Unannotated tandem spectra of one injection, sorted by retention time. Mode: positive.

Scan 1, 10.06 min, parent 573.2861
97.0647 → 196
121.0634 → 196
121.1009 → 190
123.0414 → 926
123.0800 → 609
137.0580 → 568
137.0986 → 195
139.0739 → 256
177.0901 → 238
179.0667 → 210
179.1058 → 229
181.0837 → 613
183.0614 → 312
193.0830 → 260
195.0977 → 446
197.0780 → 718
209.0779 → 395
211.0923 → 243
221.1143 → 228
223.0929 → 218
235.1321 → 218
237.1086 → 405
253.1040 → 311
255.1188 → 750
267.1209 → 453
269.1351 → 241
271.1158 → 232
307.1520 → 227
309.1650 → 186
311.1452 → 424
313.1597 → 323
325.1628 → 206
329.1546 → 857
515.4449 → 211
571.4687 → 999
573.2837 → 370

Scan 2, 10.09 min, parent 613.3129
121.0629 → 211
123.0415 → 810
123.0804 → 477
137.0581 → 282
153.0520 → 274
165.0520 → 231
177.0890 → 215
179.0676 → 330
179.1036 → 227
181.0837 → 738
183.0635 → 362
193.0823 → 481
195.0977 → 444
197.0779 → 642
207.0978 → 241
209.0774 → 601
223.0919 → 334
237.1089 → 615
253.1034 → 334
255.1195 → 382
267.1190 → 259
277.1415 → 254
295.1500 → 559
307.1530 → 211
309.1329 → 263
311.1458 → 586
313.1616 → 376
325.1609 → 262
329.1559 → 999
339.1422 → 297
341.1556 → 271
351.1782 → 268
367.1739 → 240
369.1881 → 249
611.3336 → 218
613.3154 → 324

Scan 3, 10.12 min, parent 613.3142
123.0420 → 999
123.0809 → 256
137.0574 → 462
179.0685 → 278
181.0826 → 566
183.0612 → 276
193.0840 → 572
195.0984 → 365
197.0784 → 323
209.0788 → 262
221.1148 → 263
223.0934 → 306
235.1302 → 199
237.1096 → 555
239.1263 → 199
253.1033 → 215
255.1203 → 364
267.1217 → 229
269.1339 → 205
295.1141 → 208
295.1495 → 479
297.1320 → 220
307.1525 → 238
309.1304 → 255
309.1650 → 221
311.1463 → 275
313.1620 → 353
323.1480 → 264
325.1603 → 368
329.1560 → 599
341.1573 → 433
351.1756 → 208
369.1859 → 224
610.3342 → 199
611.3276 → 226
613.3224 → 240

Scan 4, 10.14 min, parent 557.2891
97.0651 → 251
121.0637 → 173
123.0418 → 999
123.0804 → 229
137.0571 → 546
139.0738 → 356
177.0870 → 249
179.0684 → 287
179.1041 → 283
181.0840 → 734
183.0624 → 193
193.0833 → 267
195.0978 → 427
197.0774 → 431
207.0976 → 186
209.0767 → 509
223.0924 → 490
237.1094 → 495
251.1255 → 357
253.1029 → 235
253.1403 → 199
255.1195 → 568
267.1212 → 366
277.1418 → 183
283.1149 → 292
295.1121 → 250
295.1494 → 335
297.1307 → 254
307.1525 → 215
309.1313 → 225
311.1419 → 235
313.1616 → 354
329.1550 → 345
555.2756 → 193
555.3100 → 271
557.2875 → 243

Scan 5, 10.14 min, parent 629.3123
123.0415 → 745
123.0814 → 337
137.0568 → 589
177.0893 → 211
181.0834 → 618
183.0613 → 364
193.0825 → 321
195.0999 → 455
197.0776 → 438
209.0790 → 595
211.0930 → 242
221.1151 → 206
223.0918 → 201
235.1297 → 195
237.1097 → 296
251.1239 → 255
253.1031 → 352
253.1393 → 202
255.1208 → 477
267.1196 → 269
269.1363 → 190
271.1175 → 188
295.1515 → 273
311.1441 → 458
313.1617 → 381
323.1463 → 385
325.1618 → 229
327.1452 → 293
329.1576 → 999
341.1562 → 372
343.1711 → 228
353.1913 → 185
369.1877 → 279
385.1844 → 195
627.3303 → 279
629.3120 → 194

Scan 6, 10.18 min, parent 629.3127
97.0663 → 258
123.0418 → 895
123.0804 → 357
137.0567 → 568
153.0541 → 197
177.0897 → 289
179.0677 → 193
181.0830 → 719
183.0625 → 299
193.0840 → 341
195.0995 → 482
197.0779 → 613
209.0778 → 545
221.1149 → 269
223.0940 → 238
237.1081 → 365
253.1062 → 319
255.1185 → 512
267.1193 → 314
269.1366 → 197
281.1357 → 242
295.1519 → 308
311.1475 → 459
313.1616 → 272
323.1462 → 362
325.1628 → 315
329.1566 → 999
341.1565 → 290
343.1717 → 268
367.1721 → 227
369.1837 → 239
387.1967 → 191
571.5016 → 185
627.3313 → 213
627.4899 → 250
629.3047 → 280

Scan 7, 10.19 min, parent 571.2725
97.0637 → 210
113.0601 → 193
123.0422 → 999
123.0806 → 397
137.0571 → 508
137.0957 → 202
138.0625 → 173
163.0740 → 173
165.0520 → 171
177.0895 → 188
179.0688 → 179
181.0841 → 492
183.0636 → 258
193.0837 → 224
195.0994 → 434
197.0774 → 486
209.0784 → 481
211.0949 → 300
223.0935 → 240
235.1297 → 209
237.1086 → 430
239.1255 → 213
251.1250 → 295
253.1059 → 304
255.1212 → 436
267.1200 → 419
281.1371 → 180
283.1147 → 229
295.1534 → 328
309.1279 → 181
311.1456 → 302
313.1611 → 239
325.1627 → 384
329.1575 → 556
569.2918 → 204
571.2681 → 193

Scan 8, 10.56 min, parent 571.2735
97.0646 → 339
113.0594 → 228
121.0625 → 304
123.0416 → 999
123.0800 → 476
124.0862 → 329
137.0579 → 419
139.0748 → 267
151.0735 → 255
164.0798 → 215
179.1039 → 350
181.0827 → 972
183.0623 → 370
195.0988 → 475
197.0781 → 569
209.0787 → 712
211.0941 → 251
221.1129 → 210
223.0933 → 281
235.1323 → 258
237.1094 → 332
251.1278 → 316
253.1048 → 437
253.1426 → 222
255.1212 → 641
267.1211 → 353
279.1211 → 236
295.1523 → 360
309.1663 → 235
311.1470 → 316
313.1601 → 442
323.1450 → 246
325.1614 → 270
329.1549 → 670
341.1566 → 210
569.2964 → 320

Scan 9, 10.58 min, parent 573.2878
97.0657 → 282
99.0428 → 208
111.0805 → 279
113.0593 → 207
121.0627 → 240
123.0421 → 865
123.0807 → 738
124.0876 → 321
137.0577 → 460
165.0911 → 338
169.0860 → 277
179.0676 → 302
181.0832 → 914
183.0628 → 226
193.0834 → 239
195.1000 → 453
197.0785 → 652
209.0795 → 401
211.0943 → 287
221.1162 → 245
235.1285 → 243
237.1091 → 420
251.1273 → 318
253.1053 → 298
255.1203 → 703
267.1191 → 341
269.1370 → 217
271.1172 → 239
295.1525 → 361
311.1458 → 526
313.1593 → 265
325.1602 → 284
329.1571 → 999
369.1896 → 220
571.4666 → 386
573.2891 → 223

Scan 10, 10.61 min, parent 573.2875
97.0649 → 315
99.0444 → 174
101.0594 → 172
109.1007 → 166
113.0601 → 269
123.0422 → 999
123.0801 → 667
137.0567 → 628
151.0754 → 206
151.1116 → 193
177.0888 → 226
179.0677 → 186
179.1048 → 209
181.0830 → 587
183.0617 → 206
193.0859 → 235
195.0991 → 420
197.0787 → 510
209.0784 → 342
221.1172 → 171
223.0947 → 220
237.1087 → 507
239.1244 → 187
251.1246 → 228
253.1386 → 219
255.1204 → 697
267.1190 → 237
269.1333 → 167
283.1170 → 173
295.1517 → 256
311.1472 → 234
313.1607 → 417
325.1629 → 366
329.1575 → 969
571.2746 → 369
571.5059 → 166

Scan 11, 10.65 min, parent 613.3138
97.0648 → 266
123.0421 → 920
123.0806 → 506
124.0838 → 274
137.0576 → 526
177.0883 → 235
179.1053 → 355
181.0833 → 709
183.0628 → 394
193.0820 → 391
195.0998 → 570
197.0770 → 343
209.0788 → 714
221.1143 → 308
223.0937 → 237
237.1091 → 540
251.1219 → 262
253.1040 → 368
255.1215 → 419
265.1039 → 250
267.1180 → 221
293.1359 → 244
295.1512 → 510
307.1521 → 278
309.1301 → 284
309.1660 → 233
311.1449 → 670
313.1605 → 540
323.1483 → 426
329.1559 → 999
341.1559 → 437
353.1628 → 278
369.1888 → 254
610.3393 → 230
611.2997 → 342
611.3417 → 259

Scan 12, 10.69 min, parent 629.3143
99.0435 → 256
123.0413 → 600
123.0802 → 478
124.0875 → 324
137.0563 → 444
137.0958 → 190
139.0724 → 204
179.0663 → 180
181.0838 → 513
183.0636 → 299
193.0828 → 264
195.1011 → 266
197.0792 → 518
209.0767 → 454
211.0938 → 228
221.1126 → 188
223.0927 → 183
237.1093 → 231
253.1058 → 305
253.1403 → 198
255.1196 → 496
295.1515 → 259
309.1306 → 181
311.1453 → 231
313.1612 → 306
323.1457 → 311
325.1602 → 323
327.1419 → 339
329.1567 → 999
330.1609 → 184
341.1562 → 378
353.1930 → 217
385.1811 → 230
627.3271 → 180
627.5229 → 405
629.3204 → 307

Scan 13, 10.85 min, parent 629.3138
97.0640 → 231
111.0803 → 207
123.0409 → 428
123.0810 → 487
137.0562 → 250
137.0959 → 225
139.0757 → 293
165.0907 → 209
177.0896 → 245
179.0665 → 226
179.1046 → 260
181.0846 → 486
193.0838 → 243
195.0990 → 408
197.0776 → 361
209.0789 → 341
211.0932 → 261
223.0932 → 228
237.1104 → 338
253.1411 → 188
255.1196 → 566
281.1352 → 179
295.1512 → 249
297.1306 → 180
309.1333 → 221
309.1648 → 176
311.1461 → 435
313.1616 → 361
323.1478 → 362
325.1624 → 284
329.1562 → 999
330.1588 → 178
341.1549 → 250
369.1904 → 298
627.5327 → 487
629.3206 → 264

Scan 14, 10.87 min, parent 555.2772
97.0644 → 320
109.0649 → 209
121.1005 → 240
123.0412 → 804
123.0804 → 808
123.1161 → 246
124.0863 → 999
137.0570 → 391
163.0735 → 210
177.0882 → 233
179.0687 → 239
179.1057 → 403
181.0824 → 771
193.0833 → 276
195.0990 → 375
197.0798 → 385
209.0798 → 385
223.0942 → 485
235.1280 → 304
237.1091 → 487
251.1259 → 286
253.1043 → 265
255.1198 → 271
265.1412 → 209
267.1198 → 320
283.1141 → 295
293.1350 → 235
295.1150 → 197
295.1497 → 399
311.1488 → 270
313.1609 → 199
329.1550 → 234
551.6337 → 206
552.6343 → 258
553.2729 → 276
555.2784 → 209

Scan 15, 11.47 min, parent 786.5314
111.0807 → 76
123.0417 → 132
123.0798 → 65
124.0870 → 999
125.0892 → 83
137.0571 → 52
179.0672 → 56
181.0830 → 56
183.0617 → 55
193.0846 → 61
195.1012 → 51
197.0786 → 83
209.0790 → 65
211.0954 → 60
223.0944 → 63
237.1090 → 87
255.1192 → 104
281.1358 → 56
295.1487 → 69
311.1461 → 69
329.1568 → 60
351.1797 → 49
369.1889 → 72
381.1851 → 53
385.1819 → 74
387.1984 → 98
439.2031 → 76
443.2232 → 71
495.2653 → 328
496.2728 → 70
551.3275 → 418
552.3358 → 152
607.3904 → 472
608.3960 → 198
663.4525 → 475
664.4554 → 245

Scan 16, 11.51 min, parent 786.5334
109.1031 → 29
113.0594 → 37
117.0900 → 30
122.0973 → 40
123.0415 → 53
123.0802 → 45
124.0871 → 999
125.0608 → 27
125.0894 → 97
137.0581 → 45
195.1001 → 30
197.0812 → 32
209.0793 → 47
237.1101 → 47
253.1405 → 27
255.1244 → 54
311.1448 → 27
369.1883 → 40
385.1844 → 33
387.1964 → 33
403.1908 → 32
411.2013 → 28
439.2021 → 68
441.2059 → 34
443.2232 → 31
495.2667 → 293
496.2676 → 114
551.3278 → 387
552.3326 → 190
553.3381 → 27
607.3892 → 432
608.3948 → 202
609.3936 → 44
663.4531 → 370
664.4567 → 179
665.4580 → 68

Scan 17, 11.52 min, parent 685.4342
99.0446 → 19
123.0415 → 40
123.0804 → 54
124.0852 → 34
137.0573 → 44
169.0859 → 19
177.0873 → 21
179.0673 → 18
181.0841 → 20
193.0822 → 18
195.0989 → 34
197.0775 → 20
209.0771 → 38
211.0934 → 19
223.0945 → 25
237.1083 → 35
253.1043 → 22
255.1235 → 35
281.1363 → 18
295.1512 → 24
309.1613 → 19
311.1435 → 30
313.1624 → 21
329.1577 → 43
351.1757 → 18
367.1741 → 26
369.1511 → 21
369.1884 → 32
381.1525 → 18
381.1880 → 46
383.1627 → 18
383.1961 → 21
387.1981 → 21
397.1841 → 20
683.3490 → 23
685.4359 → 999

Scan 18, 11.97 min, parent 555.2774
123.0419 → 999
123.0807 → 349
124.0868 → 521
137.0566 → 441
163.0739 → 292
169.0840 → 191
177.0875 → 365
179.0686 → 247
181.0840 → 657
183.0611 → 315
193.0825 → 190
195.0996 → 425
197.0786 → 463
209.0755 → 240
223.0943 → 323
235.1334 → 189
237.1110 → 351
251.1250 → 371
253.1371 → 196
255.1212 → 391
265.1045 → 200
267.1207 → 319
281.0995 → 309
281.1405 → 227
293.1338 → 185
295.1166 → 308
295.1514 → 293
309.1646 → 202
313.1608 → 264
325.1579 → 235
329.1591 → 232
365.1900 → 227
423.1986 → 182
552.6332 → 443
553.2634 → 206
555.2705 → 192

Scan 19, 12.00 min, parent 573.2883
123.0419 → 806
123.0808 → 351
124.0861 → 253
137.0585 → 277
153.0526 → 206
165.0520 → 202
177.0907 → 175
179.1034 → 190
181.0832 → 849
183.0647 → 360
193.0848 → 209
195.1001 → 397
197.0793 → 732
207.0988 → 173
209.0781 → 290
211.0943 → 205
223.0940 → 193
237.1095 → 406
239.1262 → 195
251.1239 → 273
253.1038 → 446
253.1393 → 326
255.1203 → 719
267.1204 → 190
271.1157 → 191
281.1389 → 267
293.1355 → 177
295.1515 → 367
307.1561 → 229
311.1440 → 247
313.1633 → 506
329.1563 → 999
571.2643 → 179
571.3087 → 303
571.4705 → 217
573.2908 → 236

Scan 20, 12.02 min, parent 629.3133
123.0411 → 504
123.0810 → 152
137.0586 → 180
138.0648 → 148
153.0526 → 136
165.0530 → 109
177.0897 → 148
179.0690 → 127
179.1038 → 138
181.0839 → 383
183.0637 → 208
193.0823 → 188
195.0993 → 314
197.0805 → 212
209.0781 → 439
211.0931 → 107
223.0951 → 208
237.1108 → 255
253.1060 → 122
253.1389 → 162
255.1204 → 456
267.1186 → 203
295.1521 → 149
309.1320 → 152
311.1450 → 276
313.1637 → 209
323.1446 → 223
325.1280 → 107
325.1605 → 248
329.1569 → 999
339.1429 → 117
341.1541 → 148
343.1692 → 112
369.1900 → 140
627.3225 → 159
627.5275 → 151

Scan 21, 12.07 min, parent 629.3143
123.0417 → 572
123.0795 → 152
137.0572 → 488
179.1041 → 224
181.0819 → 445
183.0625 → 384
193.0855 → 155
195.0998 → 404
197.0782 → 518
209.0784 → 387
211.0934 → 268
221.1159 → 198
223.0939 → 232
237.1086 → 261
251.1276 → 149
253.1059 → 240
253.1416 → 175
255.1196 → 429
265.1068 → 201
267.1194 → 153
281.1358 → 174
283.1148 → 171
295.1512 → 269
309.1329 → 169
311.1452 → 194
313.1626 → 345
323.1478 → 371
325.1630 → 403
327.1424 → 147
329.1580 → 999
330.1612 → 178
341.1555 → 247
343.1747 → 150
385.1801 → 135
627.3278 → 280
629.3077 → 299

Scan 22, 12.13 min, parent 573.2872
121.0618 → 223
123.0410 → 712
124.0877 → 183
137.0576 → 478
139.0735 → 192
177.0871 → 188
179.0680 → 210
181.0826 → 683
183.0607 → 275
193.0854 → 266
195.0987 → 531
197.0802 → 540
223.0957 → 240
235.1280 → 204
237.1094 → 470
251.1248 → 194
253.1041 → 341
253.1409 → 229
255.1213 → 570
267.1187 → 189
269.1358 → 234
283.1161 → 189
295.1543 → 266
297.1290 → 204
309.1305 → 164
309.1643 → 200
311.1467 → 286
313.1342 → 167
313.1623 → 297
325.1628 → 235
327.1402 → 287
329.1590 → 999
571.3072 → 378
571.3925 → 179
571.4966 → 175
573.2861 → 325

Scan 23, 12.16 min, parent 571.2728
123.0417 → 999
123.0808 → 178
124.0862 → 273
137.0580 → 470
165.0523 → 195
177.0891 → 185
179.0684 → 312
179.1046 → 172
181.0834 → 726
183.0636 → 310
193.0851 → 286
195.0996 → 377
197.0785 → 492
209.0770 → 437
211.0925 → 243
223.0938 → 213
235.1292 → 183
237.1107 → 477
251.1229 → 278
253.1430 → 244
255.1193 → 540
267.1219 → 253
269.1335 → 203
293.1353 → 189
295.1516 → 309
307.1487 → 218
309.1295 → 195
309.1703 → 157
311.1456 → 328
313.1633 → 397
323.1467 → 272
325.1616 → 200
329.1572 → 770
341.1565 → 189
569.2957 → 302
571.2659 → 221

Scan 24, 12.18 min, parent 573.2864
97.0631 → 172
123.0425 → 999
123.0804 → 158
137.0572 → 610
151.0732 → 174
165.0496 → 175
179.0681 → 293
181.0851 → 893
183.0643 → 246
193.0834 → 311
195.0979 → 475
197.0773 → 509
207.0982 → 170
209.0787 → 502
211.0943 → 313
221.1136 → 190
223.0948 → 189
235.1300 → 237
237.1079 → 397
239.0892 → 213
253.1037 → 206
253.1419 → 211
255.1206 → 599
267.1182 → 299
269.1355 → 181
281.1341 → 245
295.1530 → 260
311.1458 → 361
313.1606 → 442
323.1841 → 183
329.1567 → 848
341.1610 → 190
571.3047 → 440
571.4076 → 186
571.4913 → 219
573.2853 → 329

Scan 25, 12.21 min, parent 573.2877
123.0418 → 679
137.0580 → 535
139.0734 → 170
179.0678 → 294
179.1046 → 170
181.0835 → 787
183.0627 → 187
193.0820 → 238
195.0994 → 496
197.0789 → 621
209.0788 → 351
211.0944 → 285
223.0960 → 210
235.1293 → 286
237.1088 → 378
251.1259 → 194
253.1045 → 358
253.1391 → 234
255.1219 → 524
271.1143 → 166
281.1358 → 173
283.1119 → 173
293.1739 → 187
295.1150 → 157
295.1530 → 234
309.1678 → 209
311.1451 → 299
313.1619 → 233
323.1461 → 184
325.1617 → 157
329.1565 → 999
330.1606 → 185
571.2786 → 222
571.3017 → 238
571.4687 → 160
573.2879 → 302

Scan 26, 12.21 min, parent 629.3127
121.0609 → 135
123.0414 → 538
137.0573 → 411
177.0874 → 146
179.0664 → 173
179.1035 → 177
181.0835 → 519
183.0627 → 238
193.0827 → 358
195.0991 → 351
197.0790 → 376
209.0773 → 375
221.1152 → 177
223.0934 → 219
237.1080 → 283
251.1260 → 260
253.1022 → 182
253.1402 → 135
255.1199 → 403
256.1229 → 137
267.1199 → 227
295.1537 → 201
297.1306 → 175
307.1516 → 146
309.1304 → 149
309.1646 → 138
311.1481 → 387
313.1596 → 219
323.1455 → 314
325.1603 → 372
327.1397 → 242
329.1554 → 999
341.1575 → 320
369.1893 → 170
385.1828 → 161
629.3152 → 195

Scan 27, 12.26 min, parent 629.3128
121.0619 → 181
123.0418 → 658
125.0215 → 139
137.0581 → 509
181.0828 → 458
183.0623 → 261
191.0677 → 142
193.0833 → 246
195.0991 → 457
197.0791 → 554
209.0772 → 427
211.0950 → 149
223.0926 → 180
235.1287 → 164
237.1078 → 213
251.1299 → 211
253.1395 → 185
255.1213 → 541
267.1226 → 215
281.1354 → 156
293.1376 → 155
295.1489 → 182
307.1502 → 142
309.1329 → 180
309.1671 → 146
311.1460 → 349
313.1629 → 449
323.1467 → 247
325.1598 → 324
329.1557 → 999
330.1616 → 165
341.1561 → 305
353.1562 → 155
369.1879 → 246
385.1845 → 159
627.3210 → 249

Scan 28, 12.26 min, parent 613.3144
123.0415 → 884
137.0579 → 409
181.0827 → 999
183.0630 → 350
193.0842 → 504
195.0978 → 432
197.0787 → 345
209.0789 → 541
221.1154 → 199
223.0942 → 343
235.1304 → 212
237.1122 → 369
251.1250 → 394
253.1037 → 246
255.1202 → 444
265.1063 → 192
267.1189 → 196
269.1331 → 205
295.1172 → 227
295.1521 → 440
297.1265 → 214
309.1306 → 325
309.1706 → 302
311.1471 → 368
313.1624 → 453
323.1460 → 279
325.1629 → 415
329.1561 → 929
339.1427 → 227
341.1569 → 363
353.1611 → 209
353.1948 → 280
367.1704 → 199
369.1846 → 266
611.2998 → 394
613.3150 → 217

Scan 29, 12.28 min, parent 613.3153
123.0419 → 974
137.0578 → 716
177.0879 → 242
179.0700 → 243
179.1028 → 260
181.0825 → 999
183.0616 → 324
193.0838 → 329
195.1003 → 313
197.0787 → 894
209.0792 → 696
211.0921 → 245
223.0938 → 579
235.1300 → 263
237.1082 → 745
239.1248 → 243
251.1250 → 327
253.1409 → 258
255.1199 → 657
265.1407 → 268
267.1197 → 280
295.1509 → 571
307.1520 → 239
309.1286 → 309
309.1670 → 283
311.1464 → 523
313.1640 → 522
323.1480 → 372
325.1623 → 321
329.1569 → 869
341.1571 → 511
353.1519 → 242
369.1862 → 248
610.3419 → 252
611.3361 → 260
613.3114 → 308

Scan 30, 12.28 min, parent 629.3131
123.0415 → 583
137.0576 → 450
179.0676 → 206
179.1043 → 167
181.0835 → 412
183.0624 → 290
191.0679 → 136
193.0837 → 168
195.0987 → 371
197.0780 → 464
207.0998 → 149
209.0775 → 268
211.0921 → 236
221.1138 → 156
223.0934 → 277
237.1101 → 312
239.0881 → 178
251.1268 → 190
253.1069 → 175
253.1432 → 154
255.1205 → 401
269.1362 → 175
293.1732 → 135
295.1519 → 267
309.1660 → 142
311.1458 → 344
313.1617 → 197
323.1470 → 197
325.1633 → 276
329.1576 → 999
341.1541 → 290
343.1701 → 148
369.1850 → 167
385.1846 → 177
627.3022 → 163
627.5344 → 204

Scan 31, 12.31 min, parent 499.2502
123.0418 → 999
124.0455 → 129
137.0576 → 423
163.0723 → 245
165.0516 → 154
177.0909 → 264
179.0676 → 208
179.1044 → 223
181.0834 → 659
183.0670 → 145
193.0859 → 240
195.0995 → 480
197.0800 → 351
209.0782 → 533
221.1143 → 220
223.0944 → 424
235.1305 → 241
237.1104 → 366
251.0871 → 185
251.1252 → 320
253.1035 → 236
255.1207 → 524
265.1078 → 132
267.1201 → 201
277.1395 → 137
283.1181 → 129
295.1529 → 388
309.1322 → 158
309.1715 → 161
311.1454 → 160
325.1568 → 154
367.1721 → 128
369.1895 → 154
497.2408 → 165
497.2713 → 234
499.2533 → 248

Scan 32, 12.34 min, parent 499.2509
121.0623 → 224
123.0421 → 888
137.0570 → 559
177.0878 → 314
179.0678 → 267
179.1034 → 304
181.0839 → 999
183.0623 → 323
193.0844 → 356
195.0981 → 385
197.0773 → 639
205.0829 → 204
209.0788 → 624
221.1149 → 242
223.0947 → 378
235.1307 → 318
237.1087 → 647
239.0878 → 258
251.0882 → 213
251.1261 → 295
253.1044 → 318
253.1387 → 191
255.1186 → 689
267.1198 → 287
283.1158 → 190
293.1383 → 336
295.1531 → 420
307.1507 → 266
309.1691 → 223
313.1610 → 243
325.1630 → 183
351.1752 → 211
369.1898 → 221
497.2330 → 283
497.2694 → 378
499.2491 → 202

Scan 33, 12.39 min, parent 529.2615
97.0639 → 142
123.0411 → 999
137.0563 → 245
163.0742 → 203
165.0514 → 186
177.0909 → 129
179.0700 → 150
179.1036 → 197
181.0836 → 473
183.0625 → 215
193.0842 → 205
195.0980 → 290
197.0797 → 485
207.0995 → 166
209.0790 → 520
211.0948 → 242
221.1131 → 152
223.0955 → 291
235.1303 → 213
237.1102 → 390
251.1262 → 191
253.1065 → 230
255.1193 → 403
267.1201 → 342
269.1401 → 134
271.1156 → 159
279.1212 → 133
281.1375 → 131
283.1141 → 230
295.1507 → 163
297.1332 → 151
325.1608 → 193
329.1548 → 198
337.1617 → 202
339.1784 → 149
527.2440 → 170

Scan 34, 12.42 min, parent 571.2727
123.0418 → 999
137.0572 → 494
165.0524 → 188
177.0900 → 297
179.1051 → 182
181.0845 → 494
183.0610 → 228
193.0853 → 307
195.0994 → 365
197.0773 → 508
209.0785 → 393
211.0954 → 239
221.1152 → 172
223.0941 → 344
235.1290 → 222
237.1096 → 380
239.0887 → 174
251.1253 → 282
253.1057 → 254
255.1195 → 533
267.1193 → 315
269.1349 → 190
279.1223 → 155
295.1138 → 205
295.1532 → 280
309.1294 → 180
309.1671 → 169
311.1463 → 345
313.1629 → 355
323.1490 → 220
325.1639 → 352
329.1575 → 544
330.1609 → 157
439.2279 → 162
569.2926 → 259
571.2720 → 193

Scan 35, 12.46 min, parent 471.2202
121.0622 → 245
123.0418 → 631
137.0575 → 354
151.0731 → 137
163.0737 → 143
165.0522 → 179
179.1048 → 158
181.0836 → 455
191.0694 → 136
193.0830 → 453
195.0985 → 239
197.0794 → 470
205.0804 → 127
207.0972 → 242
209.0788 → 999
211.0960 → 290
223.0937 → 223
235.1289 → 129
237.1100 → 285
237.1475 → 175
239.0900 → 179
251.0888 → 132
251.1243 → 139
253.1035 → 138
253.1414 → 160
255.1225 → 311
265.1049 → 194
267.1214 → 345
269.1348 → 155
279.1565 → 132
281.1366 → 216
283.1152 → 154
295.1549 → 150
311.1463 → 153
325.1607 → 235
469.2417 → 243

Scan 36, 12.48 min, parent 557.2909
123.0422 → 999
137.0577 → 360
163.0730 → 135
179.0696 → 360
179.1053 → 154
181.0848 → 675
183.0628 → 245
193.0831 → 246
195.0999 → 394
197.0791 → 325
209.0777 → 316
211.0934 → 180
221.1159 → 217
223.0943 → 344
235.1284 → 250
237.1106 → 450
239.0913 → 172
239.1252 → 142
251.1269 → 261
253.1031 → 181
253.1415 → 140
255.1219 → 348
267.1197 → 317
269.1346 → 167
295.1162 → 200
295.1515 → 308
297.1298 → 181
309.1347 → 195
309.1680 → 145
311.1481 → 278
313.1609 → 267
329.1600 → 165
351.1774 → 146
425.2147 → 137
555.2806 → 260
557.2899 → 335

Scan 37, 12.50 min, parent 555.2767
123.0419 → 999
125.0200 → 250
137.0565 → 584
165.0537 → 204
179.0668 → 367
179.1039 → 256
181.0828 → 729
183.0620 → 195
193.0835 → 439
195.0997 → 508
197.0785 → 516
209.0801 → 418
221.1162 → 205
223.0938 → 418
235.1318 → 481
237.1097 → 636
239.1258 → 244
249.1108 → 192
251.1248 → 565
253.1047 → 308
253.1400 → 184
255.1201 → 362
267.1211 → 217
279.1230 → 198
283.1143 → 186
293.1359 → 379
293.1750 → 201
295.1169 → 290
295.1526 → 598
297.1324 → 217
311.1461 → 339
313.1626 → 204
551.6323 → 252
552.6334 → 333
553.2913 → 415
555.2770 → 477

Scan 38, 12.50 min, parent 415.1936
107.0848 → 111
121.0629 → 77
122.0655 → 68
123.0421 → 517
123.0803 → 96
137.0576 → 193
164.0811 → 67
165.0515 → 90
177.0927 → 87
179.0679 → 105
181.0836 → 356
183.0640 → 303
195.0973 → 138
197.0803 → 119
207.1010 → 189
209.0779 → 999
210.0836 → 98
211.0942 → 85
223.0938 → 693
224.0979 → 82
225.0749 → 134
239.0819 → 76
251.0907 → 124
255.1197 → 554
256.1281 → 81
265.1029 → 153
267.1226 → 210
281.1342 → 180
283.1142 → 144
325.1645 → 86
341.1541 → 86
353.1604 → 74
413.1767 → 89
413.2111 → 115
413.2880 → 111
415.1947 → 282

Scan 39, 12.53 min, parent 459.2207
123.0425 → 999
123.0825 → 162
125.0203 → 142
137.0574 → 551
138.0672 → 102
165.0530 → 178
177.0897 → 161
179.0672 → 374
181.0831 → 489
183.0622 → 519
191.0679 → 130
193.0844 → 192
195.0982 → 260
197.0783 → 485
209.0818 → 217
211.0922 → 131
221.1159 → 103
223.0972 → 177
235.1317 → 164
237.1089 → 312
239.0902 → 171
251.1261 → 127
253.1057 → 160
253.1406 → 135
255.1206 → 973
256.1228 → 111
267.1188 → 186
269.1361 → 651
311.1479 → 217
325.1624 → 181
329.1586 → 295
330.1624 → 106
403.2840 → 106
457.2390 → 144
457.3279 → 152
459.2183 → 241

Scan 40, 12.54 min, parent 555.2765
123.0422 → 999
137.0567 → 443
139.0737 → 226
163.0741 → 229
177.0886 → 380
179.1050 → 369
181.0845 → 815
183.0643 → 277
193.0840 → 480
195.0994 → 657
197.0791 → 528
209.0785 → 465
221.1142 → 225
223.0950 → 438
235.1295 → 228
237.1092 → 732
251.1255 → 367
253.1066 → 293
253.1399 → 373
255.1222 → 572
267.1221 → 258
269.1371 → 217
279.1196 → 357
281.1334 → 225
283.1157 → 257
295.1150 → 379
295.1495 → 562
309.1669 → 305
311.1438 → 452
313.1615 → 208
329.1556 → 235
351.1778 → 270
551.6290 → 248
552.3563 → 219
552.6381 → 519
553.2893 → 334

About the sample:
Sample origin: Homo sapiens
Instrument: maXis
Preparation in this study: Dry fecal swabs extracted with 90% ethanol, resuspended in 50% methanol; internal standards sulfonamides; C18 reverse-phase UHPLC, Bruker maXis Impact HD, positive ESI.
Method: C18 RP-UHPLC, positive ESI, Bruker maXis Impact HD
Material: feces (swab extract)
Extract: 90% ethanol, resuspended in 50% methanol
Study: feeding study
